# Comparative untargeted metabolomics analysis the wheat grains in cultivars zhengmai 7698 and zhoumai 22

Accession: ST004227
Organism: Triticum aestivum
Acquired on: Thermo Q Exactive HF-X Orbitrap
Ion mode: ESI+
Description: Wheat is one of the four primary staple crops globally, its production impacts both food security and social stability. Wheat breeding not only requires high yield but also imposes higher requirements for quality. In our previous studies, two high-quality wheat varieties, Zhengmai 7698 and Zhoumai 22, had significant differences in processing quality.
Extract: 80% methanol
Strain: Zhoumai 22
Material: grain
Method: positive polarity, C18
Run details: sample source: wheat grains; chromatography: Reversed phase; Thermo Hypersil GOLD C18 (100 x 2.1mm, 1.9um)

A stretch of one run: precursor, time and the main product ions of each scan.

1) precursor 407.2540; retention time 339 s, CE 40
          MZ        I [%]
-------------------------
    407.2518        100.0
    390.2471          9.7
    389.2432         69.9
    371.2329         42.9
    354.2069         11.8
    353.2210          8.5
    251.1400          8.1
    105.0700          7.5
     93.0702          8.3
     88.0761         11.8
     81.0705          9.3
     79.0550         11.8
     72.0814         53.5
     70.0658         54.6

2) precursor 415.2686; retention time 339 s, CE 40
          MZ        I [%]
-------------------------
    415.2628        100.0
    397.3060          1.9
    397.2491          1.7
    379.2944          1.0
    355.2451          1.6
    327.2148          1.7
    300.9542          0.9
    299.1603          0.7
    181.0498          1.3
    167.0704          0.7
     72.0814          1.4
     70.0658          1.2

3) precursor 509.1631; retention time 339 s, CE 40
          MZ        I [%]
-------------------------
    509.1608        100.0
    465.1700          2.4
    300.9792          1.7
    290.0559          1.6
    289.0529         54.5
    271.0422          1.7
    261.1100          1.5
    245.0632         13.2
    214.9431          6.2
    214.9170          4.5
    207.0659          1.5
    203.0525          2.7
     70.0656          2.1
     64.9780          1.3

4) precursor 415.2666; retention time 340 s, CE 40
          MZ        I [%]
-------------------------
    415.2613        100.0
    397.3058          1.8
    397.2476          2.3
    379.2969          0.7
    355.2455          1.2
    327.2147          1.3
    300.9687          0.7
    299.1612          1.0
    181.0496          1.0
    167.0698          0.7
     72.0813          1.0
     70.0658          1.5

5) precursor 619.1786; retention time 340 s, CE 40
          MZ        I [%]
-------------------------
    619.1781        100.0
    589.1636          2.6
    425.1174          3.8
    424.1126         14.8
    409.0873          2.2
    300.9817          2.9
    300.9430          2.5
    231.2864          1.3
    218.0549          1.9
    215.0682          2.9
    207.0650          1.3
    201.0527          5.0
    189.0529          1.6
     70.0654          1.6

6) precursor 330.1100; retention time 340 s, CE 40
          MZ        I [%]
-------------------------
    330.1093        100.0
    316.0911          6.2
    315.0860         79.7
    282.0532          4.3
    272.0673          5.9
    269.0806         27.7
    257.0455          4.4
    254.0574         12.0
    236.0468          9.9
    214.9700          5.4
    208.0520         35.5
    203.0528         14.8
    185.0421         27.2
    169.0836         29.4

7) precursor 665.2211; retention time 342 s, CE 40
          MZ        I [%]
-------------------------
    665.2191        100.0
    441.1513          7.2
    440.1445         28.8
    425.1206          7.9
    401.1212          8.7
    399.3214          3.3
    300.9699          2.8
    231.0635          2.5
    214.9260         10.1
    189.0522          3.4
    181.0500          2.7
    167.0701          8.1
     73.9100          2.4
     70.0659          6.3

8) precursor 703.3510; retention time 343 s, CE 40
          MZ        I [%]
-------------------------
    703.3514        100.0
    641.3537          3.3
    579.3522          1.9
    553.6153          2.2
    541.2926          8.9
    479.2969          2.9
    409.2589          2.4
    379.2437          3.2
    361.2340          2.1
    347.0968          2.7
    318.0885          1.9
    300.9540          3.4
    216.7523         13.3
    185.0429          2.9

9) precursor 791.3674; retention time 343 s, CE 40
          MZ        I [%]
-------------------------
    791.3668        100.0
    747.3763         17.7
    543.3167         13.4
    525.3068         20.4
    463.3010         12.6
    363.2480          5.8
    300.9697         12.6
    289.0530         11.5
    245.0641          9.4
    227.0535          5.6
    216.1248         36.0
    216.0990         10.6
    185.0417          5.1
    181.0495          6.1

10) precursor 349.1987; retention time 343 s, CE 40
          MZ        I [%]
-------------------------
    349.1983        100.0
    317.1729          1.8
    300.9776          1.9
    300.9402          1.3
    291.1583          1.2
    249.1467          2.3
    167.0706          1.3
    128.0529          1.6
     99.0806          1.9
     93.0705          1.8
     91.0547          2.1
     81.0705          1.7
     71.0860          1.9
     64.9781          1.2

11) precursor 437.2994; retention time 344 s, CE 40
          MZ        I [%]
-------------------------
    437.2984        100.0
    419.2899          1.4
    321.2036          1.6
    305.2093          0.6
    300.9694          0.7
    253.1522          1.9
    215.9428          0.7
    215.9161          1.9
    147.0441          0.9
    107.0857          0.5
     70.0657          0.6

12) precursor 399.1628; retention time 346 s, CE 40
          MZ        I [%]
-------------------------
    399.1608        100.0
    381.3110         17.7
    339.2506         13.4
    311.2196         18.1
    237.1101          8.5
     72.0815         16.2

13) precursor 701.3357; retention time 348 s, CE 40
          MZ        I [%]
-------------------------
    701.3353        100.0
    683.3291          5.5
    640.3439          3.3
    639.3340          4.7
    557.2975          3.9
    539.2807          9.5
    477.2822          3.7
    300.9752          8.3
    207.0665          3.9
    181.0501          3.0
    175.0394          3.1
    167.0708          3.8
     97.0280          3.1
     77.9230          3.0

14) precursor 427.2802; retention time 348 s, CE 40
          MZ        I [%]
-------------------------
    427.2778        100.0
    409.2699         44.9
    409.2184         10.5
    395.2417         13.4
    391.2589         51.3
    373.2483         48.3
    356.2215         10.4
    355.2372         17.9
    326.2117         11.0
    215.1106         21.8
    118.0865         31.0
     88.0762         14.9
     72.0814         15.6
     70.0658         59.1

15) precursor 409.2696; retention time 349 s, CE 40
          MZ        I [%]
-------------------------
    409.2736        100.0
    392.2617          8.9
    391.2589         76.2
    373.2485         52.7
    355.2375         13.2
    344.2228          9.4
    269.1538          9.9
    251.1398         13.1
    204.1021         18.1
    189.0912          8.9
    147.0804          9.3
     88.0762         19.9
     72.0814         15.3
     70.0658         73.5

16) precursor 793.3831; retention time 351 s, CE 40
          MZ        I [%]
-------------------------
    793.3810        100.0
    767.3840          4.7
    749.3861         13.0
    722.2083          5.0
    545.3294         14.1
    527.3188         39.1
    383.2749         10.2
    365.2662         12.8
    300.9887          6.7
    300.9474         12.2
    289.0529         14.8
    245.0636         14.6
    203.0531          5.3
    185.0432         12.8

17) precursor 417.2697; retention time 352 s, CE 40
          MZ        I [%]
-------------------------
    399.3224          5.5
    399.2622         13.7
    387.1438         12.7
    301.1779          8.7
    235.0978          4.4
    233.0811          5.0
    219.0385          4.8
    191.0694          4.4
    181.0496         37.5
    173.0599         14.9
    168.0736          6.7
    167.0703        100.0
    145.0645          8.0
    107.0493          4.9

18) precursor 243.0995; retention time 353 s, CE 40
          MZ        I [%]
-------------------------
    230.0780          3.8
    229.0743        100.0
    217.0747          5.2
    216.0767         17.0
    211.0629         10.6
    201.0800          4.1
    200.0826          4.2
    199.0638         13.8
    198.0661         11.2
    187.1116          3.7
    183.0693          4.2
    181.0537          6.1
    172.0866         25.2
     56.9654          8.5

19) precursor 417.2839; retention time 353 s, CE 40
          MZ        I [%]
-------------------------
    417.2859        100.0
    399.2635          3.8
    387.1442          2.8
    301.1777          1.7
    233.0810          1.3
    214.2161          1.5
    181.0496          7.9
    173.0598          4.0
    168.0736          1.5
    167.0703         24.7
    145.0647          1.7
    123.0441          1.3
    117.0700          1.2
    107.0480          1.1

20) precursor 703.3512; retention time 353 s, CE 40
          MZ        I [%]
-------------------------
    703.3494        100.0
    641.3439          4.1
    594.4904          2.6
    541.2952          6.4
    527.3253          4.5
    523.2867          6.4
    479.2966          3.4
    461.2874          2.3
    379.2445          4.7
    300.9512          4.7
    237.0759          2.6
    216.2322         21.2
    203.0527          2.4
    185.0435          2.8

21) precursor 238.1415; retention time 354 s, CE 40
          MZ        I [%]
-------------------------
    238.1413        100.0
    225.0427          1.2
    221.1165          0.6
    207.0995          0.5
    207.0655          1.8
    175.0391          0.7
    147.0436          0.8
    107.0852          0.6
     95.0856          0.9
     93.0698          0.6
     91.0544          0.6
     81.0702          0.7
     69.0703          0.5

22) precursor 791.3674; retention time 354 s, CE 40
          MZ        I [%]
-------------------------
    791.3636        100.0
    773.3547          6.9
    747.3752         14.8
    543.3135          9.6
    525.3031         28.7
    463.3015         16.7
    381.2588         11.2
    363.2539         20.5
    300.9768         10.4
    289.0530          7.0
    245.0643         12.2
    214.8347         45.4
    214.8097          8.2
    185.0418          5.8

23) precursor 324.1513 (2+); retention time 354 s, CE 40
          MZ        I [%]
-------------------------
    307.0952         46.5
    244.9966         77.0
    216.6629         39.2
    173.0120         62.4
    158.9963         59.9
    123.1168         31.0
    109.1013         34.8
    109.0649         39.1
     98.9756        100.0
     95.0858         52.9
     95.0495         55.6
     93.0702         37.8
     81.0703         64.1
     69.0704         60.9

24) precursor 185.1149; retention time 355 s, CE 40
          MZ        I [%]
-------------------------
    185.1149        100.0
    153.0551          0.9
    125.0598          0.6
     88.9527          0.7

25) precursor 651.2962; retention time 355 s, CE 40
          MZ        I [%]
-------------------------
    633.1927         12.1
    607.3052         49.9
    565.2948         28.2
    547.2846         18.1
    525.3031        100.0
    465.2791          8.6
    363.2495         21.1
    300.9568         28.3
    256.9532          8.7
    214.0021         73.8
    213.9761         40.7
    185.0427          9.4
    104.9924         27.1
     62.9825         11.6

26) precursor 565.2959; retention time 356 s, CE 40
          MZ        I [%]
-------------------------
    565.2893        100.0
    483.2931         11.1
    441.2839          6.8
    421.2554         10.2
    403.2422          2.3
    381.2602         12.2
    300.9629          3.6
    215.1884         13.4
    147.0029         33.6
    145.0231          3.1
    104.9926          6.2
    103.0134         25.6
     64.9776          4.5
     62.9826          9.0

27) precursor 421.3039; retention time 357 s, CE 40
          MZ        I [%]
-------------------------
    421.3029        100.0
    403.2999          2.0
    403.1687          0.9
    389.1940          1.5
    305.2072          0.8
    300.9797          1.4
    300.9390          0.8
    269.1359          0.9
    114.0914          0.9
    107.0856          1.0
     93.0706          0.8
     81.0704          1.3
     64.9781          1.7
     62.9825          0.8

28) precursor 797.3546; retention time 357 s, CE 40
          MZ        I [%]
-------------------------
    769.1061         17.6
    754.3597         17.6
    753.3610        100.0
    733.7328         16.5
    710.7042         32.0
    527.3198         21.1
    300.9836         59.4
    300.9408         33.4
    182.9854         17.8
    147.0027         55.9
    133.1402         17.4
    104.9922         15.4
    103.0132         63.3
     62.0900         14.9

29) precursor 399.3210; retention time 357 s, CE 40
          MZ        I [%]
-------------------------
    381.3110         43.2
    381.2602        100.0
    339.2502         81.2
    311.2189         86.4
    216.8094         42.6
     72.0814         36.8

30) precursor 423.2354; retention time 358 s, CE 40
          MZ        I [%]
-------------------------
    423.2338        100.0
    405.3129          0.6
    405.2298          0.7
    391.2069          0.9
    300.9828          0.6
    300.9413          0.6
    269.1362          1.4
    203.0528          0.6
     95.0855          0.6
     64.9779          0.6

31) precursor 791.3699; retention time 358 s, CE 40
          MZ        I [%]
-------------------------
    791.3633        100.0
    773.3568          9.1
    747.3713         14.7
    663.6584          5.8
    543.3043         13.5
    525.3051         29.6
    463.3011         17.9
    381.2636         11.6
    363.2499         19.4
    339.2210          6.7
    300.9795         10.2
    300.9442          7.0
    289.0535          9.0
    215.9991         52.6

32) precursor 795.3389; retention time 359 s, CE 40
          MZ        I [%]
-------------------------
    751.3467         22.7
    525.3053         11.4
    325.3785          5.5
    300.9478         19.0
    245.0622          6.9
    234.7660          5.3
    213.8504        100.0
    147.0032         16.4
    103.0133          9.1

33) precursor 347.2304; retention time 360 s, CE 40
          MZ        I [%]
-------------------------
    347.2299        100.0
    329.1722          0.8
    315.1570          0.5
    151.0753          0.6

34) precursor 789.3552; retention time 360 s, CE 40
          MZ        I [%]
-------------------------
    789.3472        100.0
    745.3574         16.5
    547.0900          7.9
    541.2897         15.2
    523.2813         17.6
    521.4952          7.9
    461.2889         15.0
    415.2029         14.2
    361.2359         11.4
    300.9703         16.5
    295.1561          8.9
    245.0630         11.4
    216.2434         53.6
    216.2178         21.1

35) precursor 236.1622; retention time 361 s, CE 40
          MZ        I [%]
-------------------------
    236.1620        100.0
    223.0638          0.6

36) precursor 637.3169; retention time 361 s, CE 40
          MZ        I [%]
-------------------------
    637.3177         18.0
    593.3281         37.5
    551.3159         25.0
    533.3052          6.4
    512.3257          8.8
    511.3243        100.0
    389.2641          5.4
    371.2533          5.6
    349.2700          8.2
    185.0420         25.6
    177.0134          7.2
    104.9926         28.7
     88.9978          6.8
     62.9824         10.0

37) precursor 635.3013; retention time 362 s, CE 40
          MZ        I [%]
-------------------------
    635.3005         10.2
    592.3107          5.4
    591.3120         36.8
    549.2990         25.4
    531.2926          6.4
    510.3106         10.5
    509.3087        100.0
    369.2375          6.7
    347.2564         20.2
    300.9821          7.0
    259.1644          7.4
    185.0421         13.6
    104.9927         27.1
     62.9824          9.9

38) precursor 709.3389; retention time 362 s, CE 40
          MZ        I [%]
-------------------------
    709.3306        100.0
    627.3305          9.7
    585.3184          6.0
    565.2930          7.2
    525.3021         17.0
    447.2697          7.3
    345.2374          8.0
    300.9539         10.8
    259.1643          6.8
    215.8177         60.9
    147.0025         38.2
    104.9921         17.6
    103.0132         27.5
     62.9822         12.0

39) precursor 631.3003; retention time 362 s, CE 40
          MZ        I [%]
-------------------------
    613.3173         16.1
    595.3039         11.7
    587.3394        100.0
    545.3286         15.7
    527.3060         17.1
    499.2867         14.6
    485.3031          6.3
    383.2766         33.3
    365.2662         14.9
    300.9858          8.2
    300.9325          6.1
    289.0529         69.0
    245.0633         17.9
     95.0494          6.5

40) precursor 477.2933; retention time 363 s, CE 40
          MZ        I [%]
-------------------------
    477.2920        100.0
    459.2841          3.3
    446.1866          3.2
    445.1825         29.9
    347.1931          2.6
    319.1889          4.1
    251.0917          6.6
    235.1051          2.6
    213.9276          3.7
    213.8873          2.8
    177.0547          4.5
    145.0286          3.3
     64.9781          3.5
     58.9610          2.5

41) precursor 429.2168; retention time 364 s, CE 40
          MZ        I [%]
-------------------------
    429.2162        100.0
    413.1833          1.3
    401.1835          1.0
    400.1769          2.3
    399.1713          1.2
    397.2609          1.1
    371.1373          1.2
    355.1400          1.0
    342.1688          1.2
    341.1647          9.5
    328.1519          1.5
    327.1490         16.8
    312.1326          1.1
    215.7867          1.3

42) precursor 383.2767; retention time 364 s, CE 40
          MZ        I [%]
-------------------------
    383.2763        100.0
    365.3180          0.6
    300.9888          0.5
    300.9482          0.8
     72.0812          1.0
     64.9779          0.7

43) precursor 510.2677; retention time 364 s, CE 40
          MZ        I [%]
-------------------------
    510.2650        100.0
    431.1797          1.0
    397.1836         16.5
    397.1295          1.0
    379.1703          1.0
    348.2127          2.4
    300.9864          0.9
    300.9460          1.8
    277.1804          0.8
    213.7889          4.2
    213.7626          6.7
    185.0417          1.1
    137.0594          1.2
     64.9782          2.8

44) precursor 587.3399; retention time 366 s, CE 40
          MZ        I [%]
-------------------------
    587.3418        100.0
    529.3346          2.7
    527.2872          7.9
    407.2463          1.7
    365.2704          2.1
    347.2248          2.4
    300.9551          2.1
    245.0634         24.7
    215.0717          6.9
    215.0456          5.3
     98.9755          3.1
     81.0705          1.8
     64.9781          6.2
     58.9610          2.1

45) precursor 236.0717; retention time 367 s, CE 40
          MZ        I [%]
-------------------------
    236.0719        100.0
    215.1363         43.0
    215.1101         26.3
     86.0971          9.6

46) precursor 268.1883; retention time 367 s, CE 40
          MZ        I [%]
-------------------------
    268.1885         85.2
    237.1655          5.1
    236.1622        100.0

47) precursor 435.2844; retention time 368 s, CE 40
          MZ        I [%]
-------------------------
    435.2826        100.0
    418.2671          0.8
    417.2710          4.9
    406.2582          0.7
    399.2713          0.7
    319.1883          0.5
    311.1592          1.0
    303.1919          1.5
    300.9654          0.5
    281.1469          1.2
    216.7519          1.6
    127.0845          0.6
     81.0705          0.6
     64.9781          0.9

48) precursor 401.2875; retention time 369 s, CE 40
          MZ        I [%]
-------------------------
    401.2865        100.0
    383.3267          0.6
    300.9594          0.8
     72.0815          1.8
     64.9782          1.0

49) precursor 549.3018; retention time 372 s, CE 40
          MZ        I [%]
-------------------------
    549.2955        100.0
    517.3051          3.9
    467.3001         10.9
    405.2576         12.2
    365.2686          6.7
    345.2338          3.3
    343.2190          3.3
    147.0029         37.5
    145.0231          3.3
    104.9918          5.5
    103.0134         25.4
     64.9780          8.1
     62.9823          7.9
     61.0344          3.4

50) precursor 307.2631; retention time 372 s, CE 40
          MZ        I [%]
-------------------------
    307.2585         83.7
    134.0964         40.9
    123.1169         23.0
    121.1014         20.7
    121.0286         31.3
    111.0807        100.0
    109.1014         30.9
    107.0858         25.0
     95.0859         46.0
     95.0495         53.4
     93.0703         32.3
     81.0704         49.3
     69.0705         33.9
     55.0550         23.3

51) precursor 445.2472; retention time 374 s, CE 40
          MZ        I [%]
-------------------------
    399.2406         26.3
    357.2328        100.0
    341.1993         28.0
    339.2220         33.1
    329.2020         17.2
    300.9644         18.0
    283.1578         20.9
    271.1576         39.1
    269.1426         19.2
    255.1274         51.8
    253.1460         23.7
    201.0796         20.0
    129.0229         17.1
     56.9655         24.6

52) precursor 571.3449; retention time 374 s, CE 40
          MZ        I [%]
-------------------------
    571.3491        100.0
    553.2972          1.7
    539.2797          3.1
    527.3167          1.8
    349.2681          2.5
    305.2442          2.1
    300.9735          6.7
    289.0533          2.5
    245.0629         31.0
    203.0542          1.4
    104.1069          2.0
     90.9768          1.4
     64.9781          8.3
     58.9612          2.3

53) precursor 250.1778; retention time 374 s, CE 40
          MZ        I [%]
-------------------------
    250.2249          1.1
    250.2124          0.7
    250.1773        100.0
    250.1511          4.6
    250.1135          0.7

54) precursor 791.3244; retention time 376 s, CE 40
          MZ        I [%]
-------------------------
    791.3242        100.0
    541.2446          7.2
    530.6636          5.2
    392.3015          5.8
    300.9509         16.8
    291.9924          5.3
    273.0728         13.0
    251.0917         33.2
    213.9963         83.3
    213.9758          6.3
    177.0546         54.4
    145.0287         32.5
    117.0336         10.9
    104.9466          4.8

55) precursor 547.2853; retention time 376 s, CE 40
          MZ        I [%]
-------------------------
    547.2775        100.0
    465.2830         17.6
    423.2685          7.5
    403.2437         15.5
    363.2519          9.2
    300.9609          4.8
    259.1643         14.2
    221.1523          6.5
    214.9109          6.7
    214.8843          9.9
    147.0028         40.8
    103.0134         31.6
     64.9781         10.5
     62.9825          9.9

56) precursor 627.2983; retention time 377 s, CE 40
          MZ        I [%]
-------------------------
    627.2953        100.0
    609.2831          4.6
    583.3076         16.7
    541.2950          5.9
    523.2902          7.0
    451.2252          2.5
    379.2474          7.1
    361.2320          4.8
    300.9794          2.9
    300.9433          2.2
    289.0525          5.4
    245.0621          2.4
    216.1297          8.0
    216.1036          6.7

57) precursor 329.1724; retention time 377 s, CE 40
          MZ        I [%]
-------------------------
    329.1726        100.0
    311.1596          1.9
    300.9853          4.3
    300.9417          4.3
    297.0457          2.8
    283.0307          1.8
    119.0855          1.7
     95.0857          2.2
     93.0698          1.6
     84.9602          1.7
     81.0705          2.0
     64.9781          1.6
     56.9655          1.9
     55.0549          1.5

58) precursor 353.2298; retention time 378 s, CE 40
          MZ        I [%]
-------------------------
    353.2295        100.0
    216.2885          1.3

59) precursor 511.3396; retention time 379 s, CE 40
          MZ        I [%]
-------------------------
    511.3344        100.0
    493.2860          2.6
    479.2568          3.2
    375.2121         11.5
    307.0887          1.8
    300.9565          5.9
    267.0958          7.0
    257.8272          1.4
    214.2723         15.6
    181.1710          1.5
     93.0699          1.5
     64.9781         11.4
     58.9611          1.5
     58.0729          1.6

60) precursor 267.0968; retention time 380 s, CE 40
          MZ        I [%]
-------------------------
    267.0966        100.0
    235.1310          0.5
    215.0215          1.4
    214.9951          1.0
    121.0649          0.9
    107.0495          1.5
